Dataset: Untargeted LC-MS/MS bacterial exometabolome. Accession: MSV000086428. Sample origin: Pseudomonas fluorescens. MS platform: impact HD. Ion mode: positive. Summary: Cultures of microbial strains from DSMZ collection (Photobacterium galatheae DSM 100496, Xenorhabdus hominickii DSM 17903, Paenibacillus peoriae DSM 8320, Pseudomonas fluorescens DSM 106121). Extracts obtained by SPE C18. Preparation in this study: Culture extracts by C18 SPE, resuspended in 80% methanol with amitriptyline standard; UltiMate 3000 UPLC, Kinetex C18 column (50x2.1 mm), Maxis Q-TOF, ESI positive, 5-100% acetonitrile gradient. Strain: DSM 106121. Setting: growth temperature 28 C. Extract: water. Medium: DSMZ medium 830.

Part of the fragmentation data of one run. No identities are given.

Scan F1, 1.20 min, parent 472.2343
455.2264 23
454.2235 83
355.1495 40
344.1674 16
338.1209 18
337.1353 11
247.1074 9
230.0977 10
229.0942 57
227.0782 19
211.0808 10
209.0667 58
208.0815 100
199.0798 22
183.0827 40
181.0673 95
180.0827 61
118.0455 12
102.0105 33
83.9961 20
83.0116 13
70.0132 17

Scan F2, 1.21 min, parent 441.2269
327.1598 4
326.1555 22
229.0926 8
228.0814 7
227.0782 55
201.0957 5
198.1029 6
197.1005 46
181.0670 5
170.1054 8
169.1020 100
116.0293 25
70.0127 13

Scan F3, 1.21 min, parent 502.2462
298.1221 5
270.1238 4
245.0578 7
243.1113 7
227.0402 9
217.0556 20
199.0459 16
197.0996 5
189.0574 7
188.0822 12
187.0788 100
181.0319 5
171.0449 7
143.0451 4
132.0641 5
130.0121 4
126.0141 4
102.0095 6
83.9960 5
72.0293 6
70.0135 6

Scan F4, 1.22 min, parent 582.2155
485.2386 27
484.2323 100
466.2288 10
441.1892 28
368.1541 8
367.1487 16
345.1697 10
344.1686 48
339.1515 8
326.1539 12
324.1028 47
296.1050 12
238.0930 12
229.0947 11
227.0791 23
210.0996 28
199.0787 11
196.0542 9
195.0473 95
167.0499 96
83.9951 11
70.0125 9

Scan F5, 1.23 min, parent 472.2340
455.2249 21
454.2224 75
356.1526 8
355.1481 41
344.1691 18
338.1204 16
247.1076 10
229.0944 58
227.0779 17
211.0810 14
209.0661 62
208.0820 100
199.0791 19
183.0835 41
182.0708 8
181.0674 93
180.0829 65
118.0456 15
102.0107 35
83.9961 20
83.0121 14
70.0129 19

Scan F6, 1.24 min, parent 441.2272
441.2275 4
326.1564 22
245.0895 4
229.0938 7
228.0822 7
227.0782 55
201.0962 4
198.1042 5
197.1009 48
181.0676 4
170.1057 12
169.1018 100
116.0295 25
70.0132 13

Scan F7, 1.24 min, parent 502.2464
356.0967 5
328.0979 6
298.1222 8
245.0539 8
243.1129 5
227.0426 10
226.0603 6
217.0577 17
199.0428 19
197.1002 4
189.0571 9
188.0792 7
187.0783 100
181.0307 5
171.0436 6
102.0104 7
86.0486 4
72.0297 7
70.0137 6

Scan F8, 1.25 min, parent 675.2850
358.1584 6
344.1336 6
333.1340 20
332.1311 100
314.1179 5
245.0537 25
235.0693 16
227.0423 5
217.0564 6
199.0450 4
185.0630 22
157.0637 9

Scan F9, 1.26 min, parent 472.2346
455.2256 24
454.2232 84
355.1494 45
344.1685 14
338.1232 20
337.1372 12
247.1078 13
230.0981 10
229.0946 64
227.0791 21
209.0665 59
208.0820 100
199.0802 19
183.0835 51
182.0713 12
181.0673 97
180.0829 64
118.0453 16
102.0109 31
83.9960 17
83.0116 15
70.0129 23

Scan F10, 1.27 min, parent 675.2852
333.1343 17
332.1306 100
314.1188 6
245.0549 24
235.0689 17
227.0418 7
217.0557 7
185.0620 15
157.0638 10

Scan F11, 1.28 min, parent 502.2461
328.0992 8
298.1235 6
245.0536 13
244.0688 11
243.1118 8
227.0425 16
217.0561 24
199.0448 18
197.1014 7
189.0580 7
188.0803 12
187.0786 100
182.0133 6
181.0293 5
171.0454 10
133.0235 13
132.0635 8
129.0274 8
102.0111 5
83.9959 5
72.0289 5
70.0130 7

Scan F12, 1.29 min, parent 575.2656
486.2095 7
458.2161 6
374.1258 9
373.1249 55
356.0980 15
355.1100 7
328.0992 6
259.0721 6
258.0886 6
245.0740 12
244.0707 100
243.1126 6
225.1000 7
216.0718 14
215.1128 20
203.1105 6
199.0451 6
197.1006 12
133.0230 48
129.0636 6
129.0268 7
86.0488 13

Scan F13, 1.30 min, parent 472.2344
455.2248 23
454.2229 81
355.1487 32
344.1686 15
338.1213 19
337.1376 12
247.1066 8
229.0946 58
227.0791 17
210.0692 8
209.0663 52
208.0816 100
199.0793 19
183.0834 45
182.0706 9
181.0673 84
180.0829 56
118.0449 11
102.0107 27
83.9956 16
83.0116 11
70.0129 21

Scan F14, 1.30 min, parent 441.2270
326.1562 25
245.0914 4
229.0935 8
228.0822 7
227.0786 60
201.0954 6
198.1030 6
197.1008 47
170.1048 11
169.1018 100
116.0295 22
70.0128 13

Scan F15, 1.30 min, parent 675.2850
431.2039 4
344.1322 5
333.1342 16
332.1306 100
314.1187 6
245.0542 19
235.0692 20
227.0425 5
217.0553 6
185.0628 16
157.0632 6

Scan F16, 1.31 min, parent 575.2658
486.2137 8
374.1292 7
373.1248 57
356.0979 18
345.1281 7
332.1685 6
328.1004 7
258.0857 7
245.0730 6
244.0704 100
243.1117 18
241.0601 9
225.0991 9
216.0728 12
215.1133 20
203.1112 8
198.0592 8
197.1019 10
171.0460 8
133.0229 51
129.0266 12
86.0496 6

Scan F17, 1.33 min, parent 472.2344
455.2245 27
454.2231 89
355.1486 40
344.1678 20
338.1214 23
337.1394 10
247.1064 11
229.0945 62
227.0789 20
210.0694 8
209.0666 60
208.0816 100
199.0802 23
183.0830 47
182.0717 13
181.0674 97
180.0829 67
118.0458 11
102.0107 32
83.9959 17
83.0115 15
70.0131 20

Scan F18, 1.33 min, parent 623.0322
623.0323 100
558.0133 28
541.0067 9
540.0026 81
477.9831 30
475.9875 15
457.9745 4
455.9795 13
415.9628 11
413.9675 10
393.9596 15
351.9478 6
331.9395 8
289.9244 4

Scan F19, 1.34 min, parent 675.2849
431.2068 5
344.1337 5
333.1332 17
332.1311 100
314.1186 5
245.0546 24
235.0693 18
227.0407 5
217.0573 6
185.0619 18
157.0630 7

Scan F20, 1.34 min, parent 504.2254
373.1252 8
261.1248 9
245.0734 10
244.1152 10
244.0704 79
243.1118 52
241.0592 9
227.0404 10
216.0739 14
199.0448 21
198.0601 12
197.1004 25
187.0784 40
182.0147 16
181.0306 9
171.0448 12
134.0269 8
133.0228 100
132.0634 22
129.0274 19
102.0106 14
83.9958 16

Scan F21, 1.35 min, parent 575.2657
374.1260 11
373.1245 68
356.0984 21
345.1283 7
328.0956 8
310.0862 7
245.0713 10
244.0708 100
243.1102 12
241.0605 7
227.0794 7
225.1002 9
216.0712 23
215.1138 22
198.0621 11
197.1003 12
171.0451 8
147.0414 6
133.0225 60
129.0277 13
102.0110 9
86.0482 7

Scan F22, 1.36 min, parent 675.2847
333.1351 15
332.1310 100
314.1194 4
245.0550 27
235.0692 21
227.0417 8
217.0566 9
185.0627 21
157.0639 8
70.0126 5

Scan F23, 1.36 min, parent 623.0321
623.0319 100
558.0146 27
541.0060 8
540.0031 77
477.9840 33
475.9868 15
457.9789 4
455.9809 13
415.9630 10
413.9686 11
393.9598 15
351.9464 6
331.9397 7

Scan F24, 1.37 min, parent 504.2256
373.1240 13
356.0937 10
328.1000 12
310.0872 9
244.1145 11
244.0701 85
243.1127 53
241.0588 14
227.0417 12
216.0709 16
199.0444 14
198.0594 11
197.1028 23
187.0779 36
182.0152 13
154.0159 10
133.0229 100
132.0641 24
129.0274 32
102.0111 9
86.0481 9
83.9960 16

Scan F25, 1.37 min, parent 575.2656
486.2192 13
374.1247 8
373.1249 65
356.0974 16
355.1151 9
345.1256 8
328.0983 11
245.0755 14
244.0704 100
243.1117 8
227.0798 12
226.0595 11
225.1000 8
216.0719 27
215.1133 27
203.1143 9
198.0597 17
197.0992 10
182.0133 8
133.0232 56
130.0112 10
129.0284 11

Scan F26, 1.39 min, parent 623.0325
623.0325 100
558.0141 31
541.0034 9
540.0029 91
478.9834 4
477.9833 32
475.9862 19
457.9768 5
455.9799 17
415.9636 14
413.9669 13
393.9602 19
353.9417 6
351.9480 8
331.9395 9
289.9269 5

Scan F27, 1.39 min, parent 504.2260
373.1249 9
356.0987 9
328.0984 11
245.0741 12
244.1138 11
244.0710 64
243.1120 43
241.0600 10
227.0433 12
217.0604 9
216.0729 16
199.0439 14
198.0594 13
197.1011 23
187.0793 25
182.0148 14
171.0450 8
147.0404 8
133.0227 100
132.0634 18
129.0267 21
83.9957 14

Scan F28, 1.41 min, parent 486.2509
486.2532 42
373.1636 40
371.1793 20
356.1339 13
339.1881 15
259.0747 14
227.0966 14
226.0943 100
214.1301 15
198.0961 45
197.1007 15
196.1176 17
181.0665 13
148.0252 28
147.0405 23
130.0095 12
129.0632 12
115.0436 17
101.0279 13
86.0485 27
83.9959 16
70.0117 22

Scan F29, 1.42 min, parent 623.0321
623.0317 100
558.0145 31
541.0062 9
540.0031 93
478.9855 4
477.9825 35
475.9873 19
455.9801 17
415.9635 11
413.9677 12
393.9598 15
353.9438 5
351.9464 7
331.9387 9
289.9255 4
287.9285 4

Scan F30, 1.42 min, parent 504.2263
373.1248 10
356.0963 9
328.0986 12
245.0670 11
244.1129 8
244.0701 77
243.1119 57
241.0593 10
227.0427 9
217.0599 9
216.0724 16
199.0432 13
198.0593 11
197.1011 26
187.0787 26
182.0151 13
171.0444 7
133.0229 100
132.0642 24
129.0268 26
102.0110 8
83.9966 8

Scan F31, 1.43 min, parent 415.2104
415.2089 12
318.1507 4
302.1140 5
300.1407 5
285.1122 4
284.1057 32
256.1083 14
243.1109 21
198.1047 5
197.1002 16
187.0434 17
159.0445 23
156.0514 7
155.0478 100
141.0282 9
132.0633 13
127.0473 24
102.0110 13
86.0498 6
70.0123 23

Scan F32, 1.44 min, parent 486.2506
486.2542 21
373.1634 32
371.1825 13
353.2121 13
261.1248 14
258.0854 17
227.1005 14
226.0945 100
214.1294 14
198.0966 42
196.1194 12
181.0650 12
148.0259 13
147.0396 17
130.0123 19
129.0641 32
115.0436 19
102.0107 13
101.0265 11
86.0483 19
83.9966 15
70.0127 31

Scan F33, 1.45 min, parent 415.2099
415.2101 16
318.1510 4
302.1181 7
300.1379 4
285.1093 7
284.1048 41
256.1079 15
243.1114 28
197.1020 25
187.0423 22
159.0431 24
156.0522 14
155.0479 100
141.0297 11
132.0641 17
129.0273 5
127.0474 34
102.0105 14
86.0490 9
83.9955 5
70.0129 41

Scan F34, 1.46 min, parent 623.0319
623.0320 100
558.0133 27
541.0052 9
540.0027 76
477.9840 33
475.9871 16
457.9771 4
455.9818 12
415.9628 10
413.9682 10
393.9600 13
351.9475 6
331.9385 6
289.9245 4

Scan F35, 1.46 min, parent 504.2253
373.1215 16
356.0961 16
328.0995 12
245.0553 17
244.0703 84
243.1117 61
241.0601 17
227.0443 18
226.0580 15
217.0573 11
216.0732 24
199.0460 15
198.0598 11
197.1017 35
187.0792 30
182.0147 12
181.0325 11
133.0226 100
132.0645 29
129.0265 24
102.0113 12
83.9952 15

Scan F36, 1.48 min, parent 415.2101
415.2108 9
318.1530 4
302.1182 9
285.1107 6
284.1052 38
261.1250 4
256.1077 11
244.1180 6
243.1117 26
198.1046 5
197.1004 20
187.0424 23
159.0429 23
156.0500 9
155.0477 100
141.0293 9
132.0633 17
127.0474 39
102.0111 11
86.0484 8
83.9963 7
70.0130 37

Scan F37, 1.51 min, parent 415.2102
415.2112 15
369.1993 5
318.1534 7
302.1201 10
284.1054 46
256.1076 19
244.1143 7
243.1122 32
197.1007 25
187.0417 23
159.0426 32
156.0506 10
155.0475 100
141.0280 12
132.0638 18
129.0277 5
128.0514 4
127.0476 52
102.0107 16
86.0478 11
83.9953 5
70.0125 47

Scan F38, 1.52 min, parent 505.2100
374.1056 17
356.0946 16
310.0878 12
246.0577 12
245.0551 75
244.1130 15
244.0715 27
243.1116 100
227.0417 56
226.0592 11
217.0557 62
199.0438 77
197.1000 55
182.0129 11
181.0303 44
155.0467 12
133.0226 47
132.0639 42
129.0278 16
102.0110 56
86.0503 15
83.9960 24

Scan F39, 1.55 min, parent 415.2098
415.2108 16
397.1970 4
302.1208 9
285.1091 5
284.1054 41
261.1244 5
256.1082 20
244.1149 4
243.1114 28
197.1006 29
187.0423 21
159.0422 23
156.0511 8
155.0476 100
141.0296 10
132.0640 21
128.0508 4
127.0478 42
102.0102 13
86.0486 9
83.9951 6
70.0130 36

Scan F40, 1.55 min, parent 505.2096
356.0977 17
338.0858 12
328.0974 9
310.0887 11
246.0576 14
245.0547 85
244.1156 21
244.0708 25
243.1115 100
227.0416 68
218.0620 9
217.0566 83
209.0285 12
199.0433 64
197.1006 63
181.0308 56
155.0473 12
133.0233 34
132.0636 51
102.0109 73
86.0485 17
83.9956 37

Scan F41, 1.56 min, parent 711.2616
711.2670 14
614.2862 13
613.2811 36
596.2707 10
595.2710 28
594.1852 10
576.1722 10
478.1880 22
414.1955 29
413.1956 100
368.0795 11
349.1360 20
344.1676 69
321.1416 21
297.1122 10
296.1061 79
278.0954 11
250.0999 13
229.0973 11
227.0800 25
199.0815 13
167.0503 31

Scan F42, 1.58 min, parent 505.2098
374.1107 10
356.0956 22
245.0542 86
244.1165 13
244.0699 28
243.1111 87
227.0426 58
226.0587 17
217.0566 100
209.0315 17
200.0471 10
199.0444 71
197.1008 67
181.0308 60
155.0480 15
133.0228 32
132.0635 51
130.0115 12
129.0279 13
102.0110 69
86.0484 18
83.9957 40

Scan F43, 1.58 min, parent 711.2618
711.2661 18
695.2205 11
613.2864 21
596.2758 11
595.2729 30
554.1787 11
479.1958 9
478.1876 30
414.1971 26
413.1938 100
368.0717 12
349.1394 17
345.1700 9
344.1682 56
321.1411 41
297.1108 11
296.1074 57
247.1050 9
229.0954 10
227.0815 24
167.0488 23
139.0494 13

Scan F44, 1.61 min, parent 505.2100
374.1113 14
356.0967 13
328.0983 16
310.0864 14
261.1231 14
246.0579 16
245.0550 91
244.1169 11
244.0698 27
243.1122 100
227.0424 59
218.0573 13
217.0574 91
209.0300 13
199.0441 74
197.1006 61
181.0311 54
133.0229 39
132.0639 49
102.0107 63
86.0477 18
83.9958 34

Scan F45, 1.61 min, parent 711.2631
711.2661 14
622.0258 8
614.2892 9
613.2823 26
596.2764 9
595.2737 20
594.1805 11
478.1874 24
450.1937 9
414.1972 32
413.1935 100
368.0754 9
349.1389 19
345.1702 10
344.1691 45
321.1389 23
296.1047 59
278.0943 10
252.0785 7
227.0782 21
199.0819 12
167.0486 23

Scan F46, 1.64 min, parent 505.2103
310.0854 12
245.0550 93
244.1141 15
244.0707 24
243.1121 100
228.0448 13
227.0416 59
226.0572 14
217.0562 92
199.0434 88
198.1037 14
197.1016 57
181.0312 63
139.0136 15
133.0673 13
133.0221 40
132.0630 53
130.0095 16
129.0289 14
102.0111 71
86.0478 22
83.9955 34

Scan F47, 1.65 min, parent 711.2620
711.2593 18
614.2899 11
613.2841 29
596.2735 12
595.2716 26
577.2644 8
479.1970 8
478.1867 24
414.1989 22
413.1949 100
349.1408 18
345.1731 12
344.1673 51
321.1416 28
297.1074 13
296.1060 29
278.0927 9
229.0957 11
227.0780 23
199.0833 8
167.0485 24
139.0499 10

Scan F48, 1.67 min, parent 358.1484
292.9621 7
247.1032 5
229.1318 6
225.1096 6
198.1016 6
197.1000 100
183.0822 7
163.0418 18
141.0651 7
141.0289 9
134.0070 40
129.0268 14
115.9938 9
115.0454 5
113.0293 5
104.9902 15
102.0115 6
87.9922 14
86.0489 62
83.9960 47
73.9728 5
70.0126 5

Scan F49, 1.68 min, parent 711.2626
711.2650 12
614.2897 9
613.2859 34
596.2816 10
595.2688 24
478.1850 22
450.1920 8
414.1972 24
413.1948 100
349.1381 25
345.1680 16
344.1684 71
321.1404 40
297.1126 10
296.1062 39
252.0757 12
229.0941 11
227.0774 25
199.0794 8
195.0474 8
167.0485 26
139.0491 13

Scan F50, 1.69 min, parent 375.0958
370.1148 6
326.1051 9
317.1010 15
292.9683 22
274.9573 10
252.9540 12
247.1039 6
231.1099 6
229.1316 9
225.0996 26
198.1038 8
198.0368 9
197.1019 100
171.0795 6
149.0229 14
134.0067 57
130.0068 6
87.9928 11
86.0496 11
84.0341 6
83.9956 14
72.0261 6

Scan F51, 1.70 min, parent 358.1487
198.1060 6
197.1009 100
163.0435 19
155.0491 5
152.0716 5
141.0654 4
141.0297 14
134.0069 34
129.0267 9
115.9911 14
104.9892 12
102.0114 8
87.9925 17
87.0530 5
86.0486 89
83.9962 52
73.9721 9
70.0137 5

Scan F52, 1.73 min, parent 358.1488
225.0982 5
198.1046 9
197.1008 100
163.0424 6
152.0721 7
141.0291 11
134.0069 33
129.0285 11
115.9919 7
104.9897 6
87.9921 12
86.0485 68
83.9959 32

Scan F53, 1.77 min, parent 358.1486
247.1071 5
198.1036 9
197.1007 100
163.0417 7
152.0740 6
141.0287 7
134.0067 37
129.0271 11
115.9925 15
104.9891 5
87.9914 15
86.0484 85
83.9962 37
73.9723 6

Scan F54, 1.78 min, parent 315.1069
292.9688 9
194.9737 7
176.9577 5
152.9720 4
150.0274 11
149.0242 100
134.9572 5
116.9450 10
110.0272 4
104.9906 27
98.9302 7
86.0477 4
83.9960 5

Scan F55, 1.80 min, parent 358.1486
247.1073 5
229.1327 4
198.1038 11
197.1009 100
163.0435 10
141.0644 5
141.0293 11
134.0070 40
129.0263 9
115.9926 10
104.9891 7
87.9918 17
87.0511 5
86.0488 77
83.9963 37
70.0120 4

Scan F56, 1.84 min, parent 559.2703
245.1090 14
244.1073 100
227.0775 8
203.0412 6
160.0093 8
148.0465 6
147.0409 20
130.0098 6

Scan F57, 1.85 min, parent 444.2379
344.1708 5
328.1327 4
245.1102 23
244.1070 100
227.0794 31
215.1143 5
199.0791 9
198.1020 5
197.1009 9
183.0823 7
173.0970 34
171.0828 4
169.1032 19
147.0404 63
142.0517 4
133.0232 6
130.0113 34
116.0303 4
102.0125 14
86.0470 6
83.9965 10
70.0137 19

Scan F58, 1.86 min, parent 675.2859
441.1883 4
344.1342 7
333.1362 21
332.1314 100
314.1160 5
245.0543 34
235.0708 20
227.0447 5
217.0565 10
201.0937 5
199.0464 8
185.0626 21
157.0633 11
72.0284 5
70.0130 7

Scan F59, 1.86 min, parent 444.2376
245.1086 11
244.1072 100
241.0659 6
229.0963 5
227.0783 13
198.0976 5
197.0985 9
174.1016 5
173.0983 32
169.1012 7
147.0784 5
147.0418 67
133.0229 5
131.0169 5
130.0112 35
129.0624 5
120.0404 6
102.0103 13
101.0257 6
86.0489 6
83.9965 6
70.0126 15

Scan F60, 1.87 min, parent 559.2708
259.0928 4
245.1091 19
245.0512 4
244.1069 100
227.0757 12
226.0921 4
203.0411 9
197.0993 7
160.0080 4
147.0411 28
102.0089 5
86.0490 14
70.0129 8

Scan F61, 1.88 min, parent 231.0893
212.0102 17
170.0626 7
169.0567 5
168.0482 21
167.0407 6
159.0654 6
158.0627 100
157.9950 5
156.0461 15
155.0378 6
154.0294 19
150.9351 21
148.9386 10
146.0271 8
143.0373 56
141.0309 7
134.9549 7
132.9205 11
130.0271 20
108.0040 5
104.9928 6
98.9318 5

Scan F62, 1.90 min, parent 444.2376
247.1072 4
245.1081 8
244.1074 100
227.0778 14
181.0672 4
173.0974 22
169.1019 5
147.0411 53
130.0110 23
102.0111 6
86.0487 5
83.9960 9
70.0137 8

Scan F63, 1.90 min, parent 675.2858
344.1324 4
337.0886 5
333.1378 15
332.1325 100
314.1173 8
246.0541 5
245.0530 22
235.0697 14
227.0415 6
203.0761 4
185.0625 16
157.0635 6
147.0424 4
